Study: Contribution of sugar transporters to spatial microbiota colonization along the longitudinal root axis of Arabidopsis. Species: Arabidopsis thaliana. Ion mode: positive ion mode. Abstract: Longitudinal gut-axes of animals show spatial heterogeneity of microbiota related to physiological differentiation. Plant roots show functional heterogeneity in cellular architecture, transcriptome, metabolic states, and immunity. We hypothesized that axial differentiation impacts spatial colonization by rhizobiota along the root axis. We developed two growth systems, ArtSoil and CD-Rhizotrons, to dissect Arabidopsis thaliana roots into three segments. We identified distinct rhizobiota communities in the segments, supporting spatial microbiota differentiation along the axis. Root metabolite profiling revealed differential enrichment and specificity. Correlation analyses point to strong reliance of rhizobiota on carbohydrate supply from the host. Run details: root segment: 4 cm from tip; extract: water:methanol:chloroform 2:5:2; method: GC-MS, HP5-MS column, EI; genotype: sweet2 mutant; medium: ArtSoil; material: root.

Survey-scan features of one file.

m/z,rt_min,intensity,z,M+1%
159.1,11.39,1.7e4,1,15
245.1,11.39,1.7e4,1,22
157.0,11.39,1.5e4,1,19
213.1,11.39,1.4e4,1,20
111.1,11.39,1.2e4,1,14
115.1,11.39,1.1e4,-,-
139.1,11.39,9.2e3,1,18
109.1,11.39,8.0e3,-,-
215.1,11.39,5.0e3,-,-
141.1,11.39,2.9e3,-,-
119.0,11.39,2.4e3,-,-
217.1,11.39,4.2e3,-,-
171.1,11.40,1.3e4,1,20
199.0,11.40,3.4e3,1,22
100.0,11.40,5.9e3,-,-
329.1,11.40,4.0e3,1,32
146.1,11.43,2.9e3,-,-
278.2,11.46,1.1e4,1,26
221.0,11.46,5.2e3,-,-
120.0,11.47,4.3e3,-,-
146.0,11.48,3.2e3,-,-
243.1,11.48,2.9e3,-,-
271.0,11.49,2.7e3,-,-
245.0,11.49,2.5e3,1,29
239.0,11.51,1.6e4,1,26
342.2,11.51,9.1e3,1,31
211.0,11.51,2.2e3,-,-
217.0,11.53,3.3e3,-,-
205.1,11.53,4.2e3,-,-
448.1,11.53,2.4e3,-,-
447.1,11.53,5.0e3,-,-
220.1,11.53,3.6e3,-,-
292.1,11.54,7.7e3,1,30
83.1,11.54,3.9e3,-,-
231.1,11.54,2.5e3,-,-
191.0,11.56,4.0e3,-,-
232.0,11.57,3.0e3,1,23
218.0,11.60,3.1e3,-,-
220.1,11.60,3.7e3,-,-
243.2,11.60,5.2e3,1,28
